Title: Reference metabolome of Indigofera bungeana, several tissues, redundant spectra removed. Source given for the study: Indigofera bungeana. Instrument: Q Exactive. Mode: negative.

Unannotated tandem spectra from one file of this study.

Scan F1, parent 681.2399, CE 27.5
peakList <- data.frame(mz = c(59.0125, 72.9917, 119.0492, 163.0392, 167.0347, 197.1176, 241.1080, 439.1242, 457.1349, 681.2405),
  intensity = c(43, 14, 100, 62, 5, 12, 9, 8, 23, 57))

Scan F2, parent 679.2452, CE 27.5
peakList <- data.frame(mz = c(59.0125, 71.0126, 75.0075, 85.0282, 113.0233, 249.0617, 267.0721, 455.1922, 499.1824, 679.2455),
  intensity = c(53, 40, 19, 33, 42, 22, 66, 17, 40, 100))

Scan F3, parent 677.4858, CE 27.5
peakList <- data.frame(mz = c(59.0125, 81.0333, 83.0490, 96.9591, 225.1600, 249.1107, 327.2166, 391.2971, 617.4645, 618.4684),
  intensity = c(55, 8, 17, 7, 4, 8, 3, 7, 100, 17))

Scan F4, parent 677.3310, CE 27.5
peakList <- data.frame(mz = c(78.9578, 152.9950, 195.1387, 201.1127, 209.1178, 211.1334, 277.2162, 295.2278, 431.2205, 659.3550),
  intensity = c(100, 54, 12, 12, 22, 11, 9, 32, 17, 26))

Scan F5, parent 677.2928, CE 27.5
peakList <- data.frame(mz = c(58.0285, 70.0285, 74.0234, 98.0235, 116.0343, 116.0495, 125.0232, 203.0820, 245.0928, 246.0963),
  intensity = c(5, 6, 27, 7, 10, 10, 3, 32, 100, 5))

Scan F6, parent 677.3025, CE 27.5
peakList <- data.frame(mz = c(59.0125, 71.0126, 73.0281, 99.0076, 125.0233, 191.1431, 365.1976, 383.2074, 545.2593, 677.3024),
  intensity = c(9, 6, 4, 8, 4, 5, 11, 17, 11, 100))

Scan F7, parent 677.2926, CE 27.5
peakList <- data.frame(mz = c(58.0286, 70.0286, 74.0235, 98.0235, 116.0343, 116.0493, 125.0232, 203.0819, 245.0927, 246.0961),
  intensity = c(5, 6, 39, 8, 9, 13, 7, 39, 100, 7))

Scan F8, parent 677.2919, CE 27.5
peakList <- data.frame(mz = c(59.0125, 78.9578, 96.9684, 152.9949, 241.0115, 279.2329, 315.0494, 397.1357, 595.2888, 596.2906),
  intensity = c(8, 67, 11, 86, 21, 79, 10, 11, 100, 13))

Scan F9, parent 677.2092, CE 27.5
peakList <- data.frame(mz = c(72.9918, 113.0233, 119.0492, 120.0525, 145.0287, 163.0392, 223.0611, 237.0766, 439.1244, 677.2101),
  intensity = c(33, 6, 100, 4, 5, 75, 3, 8, 29, 7))

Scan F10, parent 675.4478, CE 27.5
peakList <- data.frame(mz = c(59.0125, 71.0489, 91.0388, 195.1384, 221.1542, 223.1334, 239.1648, 291.1967, 309.2071, 310.2106),
  intensity = c(4, 3, 12, 14, 10, 6, 3, 33, 100, 8))

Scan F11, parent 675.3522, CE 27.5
peakList <- data.frame(mz = c(78.9577, 96.9685, 152.9949, 277.2173, 293.2124, 295.2280, 397.1346, 593.2736, 657.3405, 675.3505),
  intensity = c(100, 6, 31, 12, 10, 7, 6, 5, 5, 20))

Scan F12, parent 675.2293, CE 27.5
peakList <- data.frame(mz = c(107.0127, 123.0077, 125.0234, 151.0030, 165.0549, 169.0134, 183.0293, 313.0565, 361.1649, 675.2291),
  intensity = c(12, 15, 58, 10, 5, 69, 5, 17, 7, 100))

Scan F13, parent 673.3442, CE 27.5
peakList <- data.frame(mz = c(59.0125, 71.0126, 83.0490, 163.1121, 165.1272, 171.1018, 209.1177, 210.1211, 227.1284, 253.0926),
  intensity = c(2, 2, 5, 4, 2, 3, 100, 6, 12, 6))

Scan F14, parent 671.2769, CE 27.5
peakList <- data.frame(mz = c(59.0125, 71.0126, 73.0283, 85.0284, 101.0232, 109.0282, 113.0235, 153.0185, 249.1343, 291.1448),
  intensity = c(100, 7, 4, 4, 7, 4, 3, 4, 17, 5))

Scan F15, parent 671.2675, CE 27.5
peakList <- data.frame(mz = c(78.9576, 152.9948, 255.2334, 509.4658, 614.0201, 638.8140, 671.2669),
  intensity = c(11, 11, 7, 7, 7, 6, 100))

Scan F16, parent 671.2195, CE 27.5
peakList <- data.frame(mz = c(124.0155, 125.0234, 168.0054, 169.0134, 170.0172, 181.1226, 331.0665, 445.0984, 463.1088, 671.2191),
  intensity = c(4, 70, 6, 100, 3, 3, 3, 7, 7, 26))

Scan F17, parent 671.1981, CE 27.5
peakList <- data.frame(mz = c(83.0126, 107.0128, 123.0077, 125.0234, 151.0026, 169.0134, 313.0566, 343.1187, 357.1339, 671.1976),
  intensity = c(20, 14, 15, 69, 10, 82, 24, 10, 10, 100))

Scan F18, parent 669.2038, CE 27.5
peakList <- data.frame(mz = c(124.0155, 125.0234, 168.0055, 169.0134, 170.0170, 331.0667, 445.0986, 463.1091, 625.2129, 669.2036),
  intensity = c(4, 65, 7, 100, 3, 6, 21, 9, 8, 16))

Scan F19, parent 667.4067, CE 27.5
peakList <- data.frame(mz = c(59.0125, 71.0126, 101.0232, 127.1120, 171.1018, 172.1052, 235.0822, 253.0927, 277.2172, 278.2206),
  intensity = c(4, 2, 2, 2, 94, 4, 2, 6, 100, 9))

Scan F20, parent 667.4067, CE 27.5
peakList <- data.frame(mz = c(59.0126, 71.0126, 101.0232, 127.1117, 171.1019, 172.1052, 235.0817, 253.0928, 277.2172, 278.2211),
  intensity = c(2, 1, 1, 2, 100, 4, 1, 5, 47, 4))

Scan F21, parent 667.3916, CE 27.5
peakList <- data.frame(mz = c(59.0126, 71.0126, 73.0282, 85.0283, 89.0232, 101.0233, 113.0233, 125.0234, 505.3377, 667.3923),
  intensity = c(28, 41, 10, 21, 14, 29, 18, 8, 31, 100))

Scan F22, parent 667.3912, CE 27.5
peakList <- data.frame(mz = c(57.0331, 59.0125, 71.0125, 75.0075, 85.0282, 87.0075, 99.0076, 101.0234, 113.0233, 667.3911),
  intensity = c(5, 13, 22, 21, 27, 7, 8, 7, 23, 100))

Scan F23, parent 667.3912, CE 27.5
peakList <- data.frame(mz = c(57.0332, 59.0125, 71.0125, 75.0075, 85.0283, 87.0075, 99.0076, 101.0233, 113.0234, 667.3911),
  intensity = c(5, 10, 21, 25, 27, 8, 9, 6, 22, 100))

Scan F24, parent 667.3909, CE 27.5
peakList <- data.frame(mz = c(59.0125, 71.0125, 89.0232, 101.0232, 113.0233, 125.0233, 235.0821, 269.2485, 397.1349, 415.1457),
  intensity = c(42, 42, 34, 34, 16, 15, 17, 100, 85, 34))

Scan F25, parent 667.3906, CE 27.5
peakList <- data.frame(mz = c(59.0125, 71.0126, 89.0232, 101.0232, 113.0234, 125.0234, 171.1019, 269.2485, 397.1351, 415.1458),
  intensity = c(37, 35, 31, 32, 14, 14, 15, 100, 77, 28))

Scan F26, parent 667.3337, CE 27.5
peakList <- data.frame(mz = c(59.0125, 71.0125, 89.0231, 101.0233, 113.0234, 119.0339, 161.0445, 301.2172, 302.2207, 667.3309),
  intensity = c(5, 3, 2, 6, 3, 4, 2, 100, 10, 2))

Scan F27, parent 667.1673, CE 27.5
peakList <- data.frame(mz = c(59.0125, 70.0779, 70.0809, 78.9581),
  intensity = c(100, 4, 1, 1))

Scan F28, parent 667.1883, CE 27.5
peakList <- data.frame(mz = c(59.0124, 85.0282, 108.0206, 109.0287, 152.0107, 153.0158, 163.0393, 237.0772, 429.1036, 667.1880),
  intensity = c(4, 4, 65, 12, 100, 5, 5, 7, 27, 63))

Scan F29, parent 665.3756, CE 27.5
peakList <- data.frame(mz = c(59.0125, 71.0125, 72.9917, 75.0075, 85.0282, 87.0075, 99.0076, 101.0233, 113.0233, 665.3754),
  intensity = c(13, 22, 5, 22, 28, 7, 7, 6, 22, 100))

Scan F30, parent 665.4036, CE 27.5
peakList <- data.frame(mz = c(78.9577, 83.0487, 110.9842, 169.1059, 209.1175, 227.1280, 255.2329, 418.4377, 430.3896, 665.4056),
  intensity = c(40, 11, 10, 9, 100, 31, 51, 11, 11, 25))

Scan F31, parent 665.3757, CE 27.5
peakList <- data.frame(mz = c(59.0126, 71.0126, 75.0075, 85.0283, 87.0075, 99.0077, 101.0234, 113.0233, 125.0235, 665.3758),
  intensity = c(25, 24, 23, 26, 9, 11, 8, 23, 7, 100))

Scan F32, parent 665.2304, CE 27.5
peakList <- data.frame(mz = c(59.0126, 71.0126, 75.0075, 85.0283, 99.0077, 113.0233, 267.0721, 301.0352, 373.0576, 517.1929),
  intensity = c(50, 38, 30, 32, 14, 45, 47, 49, 16, 100))

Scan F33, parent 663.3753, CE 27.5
peakList <- data.frame(mz = c(57.0331, 59.0125, 71.0125, 75.0074, 85.0283, 87.0075, 96.9588, 99.0077, 113.0234, 663.3751),
  intensity = c(3, 5, 8, 19, 21, 4, 4, 4, 15, 100))

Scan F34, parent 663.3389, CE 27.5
peakList <- data.frame(mz = c(81.0334, 123.0806, 125.0232, 125.0597, 165.0913, 209.0814, 210.0846, 233.0816, 251.0923, 663.3393),
  intensity = c(5, 2, 4, 5, 28, 100, 4, 22, 6, 5))

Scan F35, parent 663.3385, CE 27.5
peakList <- data.frame(mz = c(81.0333, 123.0804, 125.0235, 125.0597, 165.0912, 209.0814, 210.0847, 233.0815, 251.0923, 663.3392),
  intensity = c(6, 3, 5, 5, 32, 100, 5, 22, 8, 5))

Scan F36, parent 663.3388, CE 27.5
peakList <- data.frame(mz = c(81.0333, 123.0805, 125.0234, 125.0598, 165.0913, 209.0814, 210.0847, 233.0816, 251.0924, 663.3373),
  intensity = c(7, 3, 6, 5, 35, 100, 6, 20, 6, 5))

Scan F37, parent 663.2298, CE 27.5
peakList <- data.frame(mz = c(59.0124, 72.9918, 113.0231, 119.0492, 125.0233, 163.0392, 179.1068, 439.1246, 457.1346, 663.2224),
  intensity = c(6, 21, 5, 100, 5, 62, 5, 17, 23, 6))

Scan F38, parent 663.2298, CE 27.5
peakList <- data.frame(mz = c(59.0124, 72.9918, 113.0231, 119.0492, 125.0233, 163.0392, 179.1068, 439.1246, 457.1346, 663.2224),
  intensity = c(6, 21, 5, 100, 5, 62, 5, 17, 23, 6))

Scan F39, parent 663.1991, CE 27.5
peakList <- data.frame(mz = c(71.0125, 73.0281, 85.0282, 87.0076, 97.0283, 115.0025, 175.0240, 217.0350, 303.0718, 321.0833),
  intensity = c(11, 18, 30, 100, 23, 12, 49, 16, 25, 15))

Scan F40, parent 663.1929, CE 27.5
peakList <- data.frame(mz = c(72.9918, 119.0491, 134.0362, 149.0236, 163.0391, 164.0469, 193.0498, 223.0606, 457.1349, 487.1457),
  intensity = c(22, 100, 28, 23, 57, 13, 23, 20, 60, 22))

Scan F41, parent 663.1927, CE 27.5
peakList <- data.frame(mz = c(59.0125, 93.0333, 125.0231, 137.0234, 138.0267, 148.0518, 163.0754, 165.0547, 195.0651, 385.1302),
  intensity = c(4, 34, 3, 100, 4, 4, 3, 6, 3, 4))

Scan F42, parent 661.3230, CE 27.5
peakList <- data.frame(mz = c(81.0333, 123.0804, 125.0235, 125.0599, 165.0912, 209.0814, 210.0845, 233.0815, 251.0921, 661.3204),
  intensity = c(6, 3, 5, 5, 31, 100, 6, 19, 8, 3))

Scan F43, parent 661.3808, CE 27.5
peakList <- data.frame(mz = c(59.0125, 71.0126, 96.9588, 125.0236, 183.1382, 195.1383, 211.1335, 213.1493, 425.2911, 661.3813),
  intensity = c(15, 12, 10, 9, 11, 31, 41, 11, 24, 100))

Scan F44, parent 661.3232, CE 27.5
peakList <- data.frame(mz = c(78.9578, 81.0333, 125.0234, 125.0599, 165.0913, 209.0815, 210.0850, 233.0817, 251.0923, 661.3234),
  intensity = c(4, 6, 5, 6, 35, 100, 5, 23, 10, 7))

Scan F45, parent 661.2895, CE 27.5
peakList <- data.frame(mz = c(122.0601, 276.0901, 291.1139, 323.1395, 462.2042, 507.2007, 508.2021, 585.2714, 617.2802, 629.2614),
  intensity = c(42, 27, 68, 57, 25, 100, 17, 35, 22, 98))

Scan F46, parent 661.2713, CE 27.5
peakList <- data.frame(mz = c(59.0125, 71.0125, 75.0074, 85.0283, 99.0076, 113.0233, 125.0234, 137.0234, 617.2816, 618.2846),
  intensity = c(34, 27, 29, 32, 12, 36, 21, 10, 100, 18))

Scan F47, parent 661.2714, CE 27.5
peakList <- data.frame(mz = c(57.0332, 59.0125, 71.0125, 75.0074, 85.0282, 87.0075, 99.0075, 113.0232, 617.2809, 618.2842),
  intensity = c(7, 40, 24, 29, 36, 10, 12, 30, 100, 13))

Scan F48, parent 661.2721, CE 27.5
peakList <- data.frame(mz = c(59.0125, 71.0126, 75.0075, 85.0283, 101.0232, 113.0234, 127.0390, 197.1179, 617.2828, 618.2867),
  intensity = c(38, 39, 34, 36, 12, 32, 17, 13, 100, 13))

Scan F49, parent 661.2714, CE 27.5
peakList <- data.frame(mz = c(59.0125, 71.0126, 75.0075, 85.0282, 87.0075, 99.0077, 113.0233, 175.0242, 617.2815, 618.2845),
  intensity = c(33, 26, 27, 27, 9, 11, 32, 6, 100, 13))

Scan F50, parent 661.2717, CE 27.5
peakList <- data.frame(mz = c(59.0125, 71.0125, 75.0076, 85.0283, 99.0077, 113.0233, 125.0233, 137.0234, 617.2821, 618.2867),
  intensity = c(44, 32, 34, 44, 13, 39, 16, 18, 100, 16))

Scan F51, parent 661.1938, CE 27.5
peakList <- data.frame(mz = c(57.0333, 125.0235, 137.0236, 145.0286, 149.0237, 150.0316, 165.0550, 193.0502, 271.0613, 617.2869),
  intensity = c(20, 100, 51, 29, 18, 23, 22, 23, 50, 20))

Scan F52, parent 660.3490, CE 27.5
peakList <- data.frame(mz = c(59.0125, 61.9871, 78.9578, 141.0160, 152.9954, 279.2330, 295.2273, 296.2310, 504.3066, 660.3550),
  intensity = c(100, 2, 9, 73, 4, 3, 1, 1, 4, 2))

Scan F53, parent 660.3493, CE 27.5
peakList <- data.frame(mz = c(59.0125, 60.0159, 78.9578, 141.0160, 152.9947, 279.2332, 504.3099),
  intensity = c(100, 1, 7, 72, 4, 4, 2))

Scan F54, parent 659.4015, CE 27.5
peakList <- data.frame(mz = c(59.0125, 71.0125, 75.0075, 85.0283, 99.0076, 113.0233, 171.1019, 255.2328, 505.3000, 659.4011),
  intensity = c(10, 17, 15, 21, 9, 27, 40, 77, 9, 100))

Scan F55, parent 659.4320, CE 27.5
peakList <- data.frame(mz = c(59.0125, 78.9578, 96.9686, 152.9951, 279.2326, 379.1185, 415.2260),
  intensity = c(100, 7, 1, 3, 4, 1, 1))

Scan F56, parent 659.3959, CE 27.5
peakList <- data.frame(mz = c(59.0125, 78.9578, 119.0492, 145.0284, 152.9949, 163.0392, 225.1124, 279.2331, 495.3476, 659.3957),
  intensity = c(6, 27, 80, 5, 9, 87, 4, 8, 26, 100))

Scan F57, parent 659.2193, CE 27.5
peakList <- data.frame(mz = c(59.0125, 71.0125, 73.0281, 89.0231, 99.0076, 101.0233, 191.0556, 504.1844, 505.1913, 615.2289),
  intensity = c(54, 39, 35, 21, 92, 15, 17, 15, 16, 100))

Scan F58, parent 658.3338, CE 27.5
peakList <- data.frame(mz = c(59.0125, 78.9579, 141.0160, 142.0193, 152.9950, 211.1338, 227.1284, 277.2180, 295.2288, 502.2908),
  intensity = c(100, 9, 70, 1, 5, 1, 1, 2, 1, 3))

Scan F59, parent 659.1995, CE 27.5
peakList <- data.frame(mz = c(57.0333, 71.0126, 85.0283, 113.0234, 125.0234, 161.0235, 165.0913, 209.0815, 327.0876, 371.1367),
  intensity = c(15, 14, 16, 13, 100, 22, 17, 47, 46, 16))

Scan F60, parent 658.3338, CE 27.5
peakList <- data.frame(mz = c(59.0125, 78.9579, 141.0160, 142.0194, 152.9949, 277.2172, 502.2933, 658.3431),
  intensity = c(100, 5, 75, 2, 4, 4, 2, 1))

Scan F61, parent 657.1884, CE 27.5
peakList <- data.frame(mz = c(59.0124, 71.0125, 85.0282, 108.0205, 109.0286, 151.0389, 152.0106, 153.0184, 315.0721, 316.0757),
  intensity = c(1, 1, 2, 43, 15, 1, 36, 18, 100, 6))

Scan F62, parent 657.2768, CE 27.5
peakList <- data.frame(mz = c(59.0125, 71.0126, 75.0075, 85.0282, 87.0075, 99.0076, 101.0233, 113.0233, 209.1176, 657.2759),
  intensity = c(22, 27, 29, 32, 10, 10, 8, 34, 13, 100))

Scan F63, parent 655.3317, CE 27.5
peakList <- data.frame(mz = c(59.0125, 78.9578, 109.0645, 141.0161, 207.1023, 209.1187, 211.1339, 225.1124, 277.2177, 655.3318),
  intensity = c(100, 6, 5, 51, 9, 10, 13, 6, 6, 7))

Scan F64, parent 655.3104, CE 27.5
peakList <- data.frame(mz = c(59.0125, 78.9578, 152.9950, 209.1177, 227.1284, 363.1217, 395.1477, 591.2574, 623.2836, 655.3113),
  intensity = c(7, 76, 44, 100, 10, 15, 13, 23, 24, 14))

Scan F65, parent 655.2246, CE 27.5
peakList <- data.frame(mz = c(59.0125, 93.0334, 125.0231, 137.0234, 181.0863, 197.1174, 241.1082, 413.1092, 431.1188, 655.2242),
  intensity = c(52, 64, 7, 100, 9, 21, 17, 17, 21, 78))

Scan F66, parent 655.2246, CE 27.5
peakList <- data.frame(mz = c(59.0125, 93.0334, 125.0231, 137.0234, 181.0863, 197.1174, 241.1082, 413.1092, 431.1188, 655.2242),
  intensity = c(52, 64, 7, 100, 9, 21, 17, 17, 21, 78))

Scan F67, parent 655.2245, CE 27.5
peakList <- data.frame(mz = c(59.0126, 70.8970, 72.9919, 93.0335, 96.9588, 119.0493, 147.0442, 148.0479, 165.0549, 207.0657),
  intensity = c(44, 6, 6, 6, 6, 6, 100, 6, 80, 39))

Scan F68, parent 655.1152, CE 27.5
peakList <- data.frame(mz = c(59.0125, 71.0125, 72.9918, 85.0283, 101.0232, 103.0026, 113.0233, 131.0340, 193.0348, 285.0406),
  intensity = c(39, 24, 32, 28, 10, 12, 41, 10, 100, 40))

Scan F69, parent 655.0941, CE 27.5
peakList <- data.frame(mz = c(99.0075, 125.0234, 139.0029, 141.0184, 153.0183, 166.9976, 193.0136, 194.9924, 317.0300, 335.0407),
  intensity = c(17, 38, 33, 25, 28, 18, 100, 22, 38, 65))

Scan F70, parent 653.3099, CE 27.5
peakList <- data.frame(mz = c(78.9579, 151.0756, 152.9949, 195.0657, 196.0688, 219.0658, 237.0767, 255.2327, 391.2261, 617.3332),
  intensity = c(36, 35, 19, 100, 6, 24, 8, 26, 7, 27))

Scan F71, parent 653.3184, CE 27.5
peakList <- data.frame(mz = c(59.0125, 71.0126, 75.0074, 85.0283, 87.0076, 99.0075, 113.0233, 171.1018, 635.3029, 653.3172),
  intensity = c(16, 18, 18, 22, 6, 9, 23, 17, 8, 100))

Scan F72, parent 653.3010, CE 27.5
peakList <- data.frame(mz = c(78.9578, 96.9684, 149.0000, 152.9949, 205.1596, 255.2328, 285.1261, 355.1680, 447.1335, 653.3007),
  intensity = c(100, 2, 4, 4, 2, 6, 4, 2, 5, 40))

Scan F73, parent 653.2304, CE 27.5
peakList <- data.frame(mz = c(59.0125, 71.0125, 75.0076, 85.0283, 113.0233, 179.1069, 249.0611, 429.1778, 473.1664, 653.2299),
  intensity = c(42, 32, 19, 25, 27, 25, 23, 16, 67, 100))

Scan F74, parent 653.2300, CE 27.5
peakList <- data.frame(mz = c(59.0125, 71.0126, 75.0075, 85.0283, 113.0234, 179.1070, 249.0615, 429.1760, 473.1662, 653.2297),
  intensity = c(31, 28, 16, 19, 22, 23, 19, 15, 42, 100))

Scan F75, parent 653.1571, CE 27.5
peakList <- data.frame(mz = c(71.0126, 87.0075, 89.0235, 135.0442, 149.0082, 149.0445, 179.0349, 311.0406, 311.0987, 480.9842),
  intensity = c(16, 14, 16, 68, 95, 26, 100, 13, 50, 13))

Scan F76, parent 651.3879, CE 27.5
peakList <- data.frame(mz = c(78.9578, 96.9687, 152.9949, 209.1177, 255.2327, 363.1208, 391.2260, 409.2366, 619.3635, 651.3856),
  intensity = c(100, 7, 55, 31, 85, 5, 12, 9, 23, 14))

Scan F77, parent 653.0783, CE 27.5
peakList <- data.frame(mz = c(65.0020, 107.0127, 125.0233, 151.0026, 169.0134, 177.0185, 178.9977, 243.0293, 317.0304, 465.0470),
  intensity = c(14, 23, 47, 61, 29, 17, 100, 21, 25, 22))

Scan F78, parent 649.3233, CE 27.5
peakList <- data.frame(mz = c(81.0333, 109.0648, 111.0440, 125.0234, 151.0756, 195.0656, 196.0692, 219.0658, 237.0764, 649.3231),
  intensity = c(5, 3, 4, 5, 34, 100, 4, 21, 7, 5))

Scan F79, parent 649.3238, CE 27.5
peakList <- data.frame(mz = c(81.0333, 109.0648, 111.0440, 125.0233, 151.0755, 195.0656, 196.0689, 219.0657, 237.0764, 649.3234),
  intensity = c(5, 3, 5, 6, 31, 100, 5, 21, 5, 4))

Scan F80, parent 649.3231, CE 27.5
peakList <- data.frame(mz = c(81.0333, 109.0648, 111.0441, 125.0235, 151.0756, 195.0656, 196.0689, 219.0659, 237.0763, 649.3204),
  intensity = c(6, 3, 5, 5, 34, 100, 5, 18, 6, 4))

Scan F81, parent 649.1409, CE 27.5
peakList <- data.frame(mz = c(123.0441, 125.0234, 151.0028, 167.0340, 175.0027, 191.0342, 193.0135, 301.0352, 319.0458, 329.0874),
  intensity = c(25, 40, 12, 76, 17, 30, 100, 17, 13, 32))

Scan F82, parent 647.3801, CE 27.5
peakList <- data.frame(mz = c(57.0332, 71.0125, 72.9917, 75.0075, 85.0283, 95.0126, 99.0076, 113.0233, 471.3466, 647.3799),
  intensity = c(5, 4, 2, 28, 23, 2, 2, 13, 2, 100))

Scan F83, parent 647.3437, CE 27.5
peakList <- data.frame(mz = c(81.0333, 123.0805, 125.0235, 125.0598, 165.0913, 209.0813, 210.0846, 233.0816, 251.0922, 647.3432),
  intensity = c(6, 3, 5, 6, 33, 100, 5, 21, 6, 5))

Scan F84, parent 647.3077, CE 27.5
peakList <- data.frame(mz = c(81.0333, 109.0647, 111.0441, 125.0233, 151.0756, 195.0656, 196.0690, 219.0658, 237.0766, 647.3076),
  intensity = c(5, 3, 5, 5, 37, 100, 5, 22, 10, 6))

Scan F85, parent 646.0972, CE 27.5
peakList <- data.frame(mz = c(59.0125, 61.9870, 71.0126, 118.0136, 127.0390, 197.1182, 199.1336, 200.1371, 209.1178, 210.1212),
  intensity = c(1, 100, 2, 3, 1, 1, 7, 1, 7, 1))

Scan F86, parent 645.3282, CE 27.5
peakList <- data.frame(mz = c(81.0333, 123.0804, 125.0232, 125.0598, 165.0914, 209.0814, 210.0845, 233.0816, 251.0926, 645.3287),
  intensity = c(7, 2, 5, 5, 35, 100, 5, 24, 10, 8))

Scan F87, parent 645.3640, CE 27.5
peakList <- data.frame(mz = c(59.0125, 78.9577, 148.0520, 163.0755, 164.0783, 167.8064, 277.2183, 442.9125, 591.4614, 645.3715),
  intensity = c(100, 3, 17, 18, 1, 1, 2, 1, 1, 1))

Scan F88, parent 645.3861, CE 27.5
peakList <- data.frame(mz = c(59.0125, 71.0125, 83.0490, 101.0233, 127.0391, 139.0755, 165.0549, 517.3373, 601.3954, 645.3892),
  intensity = c(14, 21, 33, 15, 100, 37, 19, 21, 69, 23))

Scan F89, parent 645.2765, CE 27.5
peakList <- data.frame(mz = c(59.0125, 61.9870, 71.0125, 75.0074, 85.0282, 87.0075, 99.0076, 113.0233, 601.2862, 602.2899),
  intensity = c(25, 54, 22, 28, 29, 8, 9, 27, 100, 15))

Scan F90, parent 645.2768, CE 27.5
peakList <- data.frame(mz = c(59.0125, 71.0126, 75.0074, 85.0282, 87.0074, 99.0076, 113.0233, 175.0242, 601.2867, 602.2882),
  intensity = c(31, 25, 29, 39, 9, 13, 39, 8, 100, 13))

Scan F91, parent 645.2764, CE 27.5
peakList <- data.frame(mz = c(59.0125, 71.0125, 75.0074, 85.0282, 87.0074, 99.0076, 101.0233, 113.0233, 601.2862, 602.2889),
  intensity = c(31, 20, 29, 26, 5, 10, 6, 23, 100, 20))

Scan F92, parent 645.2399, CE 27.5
peakList <- data.frame(mz = c(59.0125, 71.0125, 73.0282, 89.0231, 99.0076, 101.0232, 113.0233, 203.1437, 601.2498, 602.2530),
  intensity = c(39, 22, 15, 12, 36, 11, 9, 7, 100, 16))

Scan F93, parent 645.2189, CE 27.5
peakList <- data.frame(mz = c(72.9918, 106.0412, 119.0492, 161.0963, 163.0392, 205.0863, 209.1178, 439.1245, 457.1355, 645.2125),
  intensity = c(24, 10, 100, 33, 71, 54, 14, 14, 43, 19))

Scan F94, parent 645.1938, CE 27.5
peakList <- data.frame(mz = c(58.0285, 59.0125, 70.0286, 74.0235, 98.0237, 116.0344, 116.0494, 203.0819, 245.0928, 246.0958),
  intensity = c(9, 6, 6, 36, 7, 9, 16, 36, 100, 8))

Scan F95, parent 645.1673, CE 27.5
peakList <- data.frame(mz = c(59.0125, 71.0126, 75.0074, 85.0282, 93.0334, 113.0234, 125.0234, 137.0235, 138.0268, 463.1450),
  intensity = c(3, 2, 2, 3, 49, 2, 2, 100, 4, 2))

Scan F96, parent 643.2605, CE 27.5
peakList <- data.frame(mz = c(59.0125, 71.0125, 75.0074, 85.0282, 96.9588, 99.0075, 113.0233, 139.0388, 599.2708, 600.2689),
  intensity = c(34, 38, 40, 34, 16, 12, 43, 12, 100, 16))

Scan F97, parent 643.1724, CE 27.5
peakList <- data.frame(mz = c(71.0126, 85.0283, 87.0076, 97.0283, 103.0392, 113.0233, 175.0239, 217.0350, 303.0723, 643.1699),
  intensity = c(24, 66, 100, 27, 14, 49, 57, 26, 21, 16))

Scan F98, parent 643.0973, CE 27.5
peakList <- data.frame(mz = c(78.9578, 79.9560, 96.9589, 114.9332, 125.0234, 239.0348, 254.0582, 282.0534, 297.0768),
  intensity = c(2, 3, 100, 1, 1, 2, 1, 7, 12))

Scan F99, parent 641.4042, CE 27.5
peakList <- data.frame(mz = c(121.1013, 125.0234, 193.0839, 207.1002, 211.1338, 245.1910, 291.1964, 297.1835, 313.1783, 329.1735),
  intensity = c(13, 36, 18, 29, 39, 12, 25, 24, 100, 60))

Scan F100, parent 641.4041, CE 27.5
peakList <- data.frame(mz = c(177.1273, 195.1386, 211.1335, 221.1548, 223.1333, 245.1157, 291.1967, 309.2073, 310.2103, 331.1891),
  intensity = c(7, 10, 12, 9, 6, 69, 20, 100, 8, 9))
